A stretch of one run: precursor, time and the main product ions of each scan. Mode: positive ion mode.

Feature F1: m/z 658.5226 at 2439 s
[
475.446  50
546.429  100
547.446  3
630.665  8
640.609  3
641.538  5
]

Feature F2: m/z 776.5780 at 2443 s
[
183.961  100
577.563  10
591.594  11
758.609  69
776.574  7
]

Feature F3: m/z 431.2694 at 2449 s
[
98.984  10
149.023  4
208.953  4
319.146  16
375.208  100
431.271  16
]

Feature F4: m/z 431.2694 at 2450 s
[
125.021  6
273.087  3
289.194  4
318.977  3
320.911  6
349.300  3
375.225  100
413.449  9
]

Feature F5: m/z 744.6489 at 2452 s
[
183.992  81
311.329  13
312.338  11
364.402  6
390.370  8
392.417  9
405.393  14
431.312  40
432.413  21
433.413  17
434.320  22
460.365  19
474.276  6
504.381  15
603.785  23
621.688  13
622.754  9
646.527  7
660.338  7
683.656  10
685.485  100
686.609  31
700.595  6
701.497  36
702.794  7
708.934  10
726.681  37
727.665  32
]

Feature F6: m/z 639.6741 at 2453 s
[
183.096  13
239.211  13
284.141  12
302.107  17
311.234  20
339.255  96
357.206  13
358.121  40
376.130  70
446.268  13
499.444  14
515.492  26
527.411  19
536.362  13
542.505  31
555.294  15
566.353  13
579.467  26
580.351  25
581.534  55
583.592  49
595.432  20
599.646  13
603.727  22
604.610  16
621.531  100
622.521  87
630.988  13
]

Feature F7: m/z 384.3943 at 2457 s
[
103.075  13
310.311  52
323.330  30
354.372  3
366.373  100
]

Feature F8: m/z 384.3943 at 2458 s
[
310.331  14
323.359  10
366.379  100
367.355  4
]

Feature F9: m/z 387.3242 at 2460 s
[
173.040  10
201.068  100
201.948  3
217.160  5
219.103  10
243.251  6
369.347  8
]

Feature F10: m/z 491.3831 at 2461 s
[
137.168  9
193.075  8
207.193  8
223.069  14
243.303  9
249.274  8
260.246  9
270.294  18
297.316  9
346.392  8
357.421  9
361.248  10
392.416  14
401.711  18
402.426  9
403.239  20
409.863  7
417.454  13
431.435  70
433.460  100
445.501  18
449.409  27
455.264  36
459.533  8
463.529  12
469.956  10
472.972  15
474.492  57
]

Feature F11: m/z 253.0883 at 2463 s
[
95.106  3
111.055  4
115.099  4
123.027  6
137.990  8
139.074  4
151.021  4
165.216  3
167.111  5
168.968  6
175.025  4
177.013  5
178.145  5
178.981  4
183.126  4
189.042  5
192.990  44
194.986  81
196.079  23
197.001  5
207.104  12
210.967  67
217.212  21
235.114  100
236.186  20
]

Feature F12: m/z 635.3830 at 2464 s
[
401.213  3
457.304  32
513.374  10
523.304  5
579.393  100
]

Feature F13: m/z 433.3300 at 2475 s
[
83.004  7
85.038  60
99.051  21
127.016  89
141.051  83
148.931  15
167.001  7
239.088  3
275.048  100
289.162  62
293.148  81
307.175  55
320.983  6
322.968  5
415.356  12
416.340  3
]

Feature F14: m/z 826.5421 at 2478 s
[
184.073  100
222.014  13
605.548  10
627.537  7
739.437  4
]

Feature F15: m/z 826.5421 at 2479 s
[
184.013  19
221.991  8
287.050  9
522.309  5
542.460  3
605.671  6
627.571  100
641.642  13
643.500  4
725.583  15
728.835  7
739.551  5
741.575  10
749.695  3
764.522  4
766.954  5
767.704  11
782.550  4
783.620  4
790.542  5
791.683  6
792.726  70
796.780  3
808.588  68
817.885  3
826.551  85
]

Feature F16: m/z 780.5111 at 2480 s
[
184.064  14
264.139  11
339.344  10
392.479  3
455.403  7
517.592  57
557.604  4
597.557  4
621.557  6
639.644  100
640.535  8
721.403  24
722.688  6
737.578  5
746.670  5
762.654  49
763.666  6
]

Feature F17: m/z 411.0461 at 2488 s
[
95.085  4
109.101  4
123.117  3
217.018  100
284.331  21
310.310  27
323.331  4
345.357  3
351.259  4
382.400  4
]

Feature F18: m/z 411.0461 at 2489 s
[
216.997  100
243.224  3
284.354  18
307.704  3
310.338  31
323.349  6
350.320  6
351.361  19
353.234  4
355.388  7
369.434  4
375.344  7
392.417  29
393.376  42
394.339  4
]

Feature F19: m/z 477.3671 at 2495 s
[
123.004  5
193.197  3
299.341  4
305.264  3
363.297  8
389.389  4
392.079  5
401.407  6
403.364  6
416.464  4
417.210  9
418.455  6
420.502  7
421.323  11
427.708  3
431.337  8
432.388  3
435.430  7
441.179  6
445.452  5
448.388  4
459.455  100
460.386  25
467.958  4
]

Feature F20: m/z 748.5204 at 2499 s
[
184.093  27
267.240  4
293.229  3
359.307  30
364.304  78
385.331  57
390.342  100
533.617  4
607.616  56
625.659  3
650.706  6
672.403  4
730.709  42
731.550  7
]

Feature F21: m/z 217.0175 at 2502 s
[
111.015  8
114.133  4
115.067  12
125.121  5
128.961  8
135.124  8
143.046  4
154.971  49
156.083  8
157.109  100
158.014  4
159.179  8
173.032  75
175.112  12
175.951  36
190.085  3
193.797  4
199.164  57
200.153  15
]

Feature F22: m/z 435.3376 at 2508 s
[
85.034  29
86.087  9
98.917  7
109.121  7
127.106  25
128.134  20
141.098  20
142.141  28
143.075  10
151.096  8
276.212  26
277.247  19
291.268  29
293.220  8
294.262  13
295.304  14
308.286  12
309.280  20
323.096  12
351.169  9
369.331  9
375.396  18
377.406  47
379.281  8
399.415  7
417.417  100
418.433  8
423.710  6
]

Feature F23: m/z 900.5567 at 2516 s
[
388.370  21
547.387  23
658.668  17
706.931  76
715.685  23
736.732  18
746.554  19
764.505  19
779.151  27
799.895  21
813.386  19
815.563  93
816.226  27
818.925  44
827.144  76
828.453  47
831.009  18
838.962  19
840.495  45
841.508  50
842.406  43
864.183  26
869.387  20
870.174  22
882.594  100
883.500  58
891.741  21
892.346  20
]

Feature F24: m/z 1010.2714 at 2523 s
[
340.055  10
635.408  4
636.328  100
654.279  35
992.502  3
993.391  3
]

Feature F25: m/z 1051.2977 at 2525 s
[
429.019  15
578.618  36
640.725  20
695.334  15
795.538  38
824.477  31
841.708  24
865.549  46
875.550  19
913.690  16
921.593  20
932.379  25
940.832  44
950.671  24
952.854  22
975.752  83
978.826  39
988.682  20
990.625  19
991.656  35
999.150  30
1007.815  24
1008.861  18
1015.479  30
1016.643  24
1030.134  16
1033.696  100
1044.472  81
]

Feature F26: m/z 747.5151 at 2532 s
[
124.938  4
125.000  5
142.948  4
184.073  100
185.077  11
463.219  12
465.238  5
]

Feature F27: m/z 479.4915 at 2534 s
[
140.042  100
140.989  5
405.494  12
406.478  4
419.434  4
433.477  4
434.354  29
461.430  27
462.507  12
]

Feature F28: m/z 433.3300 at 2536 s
[
85.046  47
99.036  18
127.012  74
141.047  77
148.961  10
273.936  3
275.076  82
289.097  100
293.156  29
307.157  27
415.394  4
]

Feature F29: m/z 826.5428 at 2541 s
[
184.073  100
222.013  16
605.551  6
627.532  9
739.425  4
]

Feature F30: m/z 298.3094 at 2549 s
[
85.067  4
129.171  4
141.989  3
165.203  4
169.019  3
179.950  3
210.143  5
211.222  4
219.984  4
221.237  8
224.109  6
227.240  3
228.189  3
238.249  17
239.210  19
240.128  7
241.118  6
252.289  10
253.170  5
256.191  11
262.294  9
263.216  25
266.196  3
280.341  100
281.310  67
]

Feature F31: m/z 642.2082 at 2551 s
[
207.062  7
223.074  16
265.000  4
326.220  5
328.336  17
329.284  4
346.300  5
355.052  32
371.136  87
397.232  4
445.089  36
499.431  5
501.529  6
512.227  5
536.674  6
546.170  5
569.573  4
576.948  7
582.270  15
584.317  8
591.350  5
593.084  100
598.390  4
606.578  12
607.233  12
623.507  6
624.566  37
625.594  13
]

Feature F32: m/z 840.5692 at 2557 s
[
184.050  9
286.912  5
437.306  7
463.239  18
485.231  30
504.556  4
509.211  5
511.362  6
571.480  5
641.631  10
653.625  5
655.696  71
699.055  4
739.691  4
753.714  9
755.657  4
756.407  4
766.540  11
780.510  4
781.681  4
782.773  6
795.756  5
804.647  11
805.586  4
806.671  35
822.623  100
823.545  8
831.488  4
]

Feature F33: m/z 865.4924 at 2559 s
[
124.938  1
176.992  1
198.974  1
373.211  1
463.219  10
481.229  8
509.203  16
527.214  9
537.256  1
561.260  1
583.242  1
865.495  100
]

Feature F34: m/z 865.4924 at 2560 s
[
463.284  53
464.274  8
509.249  100
510.275  20
527.324  4
847.659  6
]

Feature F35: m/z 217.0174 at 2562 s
[
114.914  7
128.999  6
145.095  3
147.078  4
149.098  4
155.056  60
157.007  100
158.012  11
159.151  5
160.977  3
171.065  3
172.979  77
175.085  18
176.022  25
198.087  3
199.077  65
200.118  7
]

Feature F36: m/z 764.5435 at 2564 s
[
184.049  10
339.380  6
364.322  19
375.317  35
390.359  20
401.291  42
437.273  4
444.444  3
462.304  3
472.392  20
498.345  8
524.418  11
541.531  38
543.537  15
565.538  3
579.555  11
583.553  5
605.832  5
623.630  87
641.593  3
664.544  11
666.660  9
704.930  7
705.670  10
706.755  9
728.614  3
746.604  100
747.590  13
]

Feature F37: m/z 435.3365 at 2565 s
[
109.044  8
123.108  7
127.145  28
128.133  21
137.012  6
141.129  27
142.045  22
143.111  7
148.957  7
151.122  9
275.134  19
276.180  38
277.240  32
288.353  6
289.204  10
290.190  33
291.197  37
294.308  7
308.309  11
309.297  15
322.915  19
325.076  8
369.417  7
376.389  6
377.380  47
399.419  14
417.349  100
418.363  16
]

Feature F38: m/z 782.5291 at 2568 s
[
146.982  13
184.073  100
577.519  9
599.501  17
]

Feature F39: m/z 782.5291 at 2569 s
[
183.987  22
464.419  5
498.306  4
516.329  6
542.626  3
544.402  5
597.474  39
599.634  16
641.618  28
720.886  3
722.621  7
723.515  100
724.620  18
746.618  4
748.489  4
764.506  50
765.504  6
782.541  21
]

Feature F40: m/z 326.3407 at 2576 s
[
127.090  8
129.031  9
152.073  8
153.037  7
175.021  20
183.073  5
200.112  7
212.094  9
238.208  9
244.051  14
249.272  7
250.101  5
250.961  100
252.139  9
255.264  7
265.117  7
266.128  41
267.148  46
268.259  7
271.332  6
280.261  5
281.305  9
284.101  14
285.090  8
286.216  7
291.350  9
308.357  98
309.307  58
]

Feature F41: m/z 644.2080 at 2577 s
[
341.351  20
356.045  22
357.103  35
371.177  22
373.113  19
399.395  18
445.258  16
447.183  30
459.329  19
504.139  19
513.428  23
532.512  14
546.379  18
570.548  23
579.250  20
580.671  16
581.569  16
584.504  55
585.337  17
586.469  32
594.103  28
595.208  100
599.863  16
609.137  34
625.562  39
626.614  92
627.565  87
635.734  26
]

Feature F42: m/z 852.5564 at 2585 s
[
136.094  6
178.987  6
184.073  100
217.090  6
286.991  69
305.001  9
360.975  7
377.750  6
628.479  8
653.561  8
692.886  7
700.367  7
765.438  15
772.975  6
]

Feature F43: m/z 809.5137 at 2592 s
[
184.073  100
185.077  12
237.918  3
285.324  3
624.504  7
646.880  3
]

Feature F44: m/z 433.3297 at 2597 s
[
85.062  42
99.025  20
127.055  65
141.060  72
148.928  21
195.045  5
275.075  100
289.105  94
293.236  26
307.170  26
415.402  6
]

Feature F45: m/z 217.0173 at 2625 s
[
111.035  3
115.069  5
129.008  4
155.075  52
156.997  100
157.988  5
173.017  52
175.087  11
176.033  26
199.044  50
200.127  6
]

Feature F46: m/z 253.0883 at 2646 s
[
59.057  33
97.115  5
134.983  5
136.957  4
138.017  7
151.168  3
169.016  10
175.094  10
177.174  3
178.227  8
192.931  42
194.179  3
194.955  88
196.143  25
197.110  5
207.134  7
209.257  6
210.947  56
217.126  7
225.193  4
235.110  100
236.083  21
]

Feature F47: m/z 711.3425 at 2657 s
[
337.310  3
613.426  5
692.575  6
693.679  15
694.321  100
]

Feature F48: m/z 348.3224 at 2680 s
[
110.853  15
137.099  6
166.084  13
173.046  11
194.185  7
215.036  15
229.187  8
235.188  10
239.083  19
259.241  27
261.067  7
273.197  9
276.328  8
284.886  7
286.169  13
287.090  11
288.169  44
290.212  22
292.195  24
304.200  10
305.043  12
305.975  13
320.140  7
321.299  20
330.319  100
331.207  77
332.414  8
340.285  63
]

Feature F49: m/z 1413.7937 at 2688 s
[
696.409  1
901.796  1
1266.890  5
1267.989  3
1413.812  100
]

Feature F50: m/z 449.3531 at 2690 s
[
83.117  4
85.032  42
86.047  19
99.022  22
100.009  12
109.023  5
123.052  9
141.038  82
142.059  60
143.134  13
148.947  7
149.932  5
151.070  5
167.100  4
168.020  6
169.084  4
289.112  22
290.110  41
291.101  49
307.163  17
308.204  67
309.184  100
353.395  4
389.409  7
391.421  15
393.447  5
431.384  73
432.305  4
]

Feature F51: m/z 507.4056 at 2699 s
[
252.289  7
253.103  5
335.059  3
393.464  5
409.450  3
447.507  12
449.345  4
450.176  4
451.271  8
489.491  100
490.516  16
499.069  5
]

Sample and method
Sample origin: Homo sapiens
Mass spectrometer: LTQ Orbitrap Velos
Run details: method: lipidomics, positive mode; treatment: icMERS-CoV infection; time: 0 hours; material: Calu-3 2B4 cells
Data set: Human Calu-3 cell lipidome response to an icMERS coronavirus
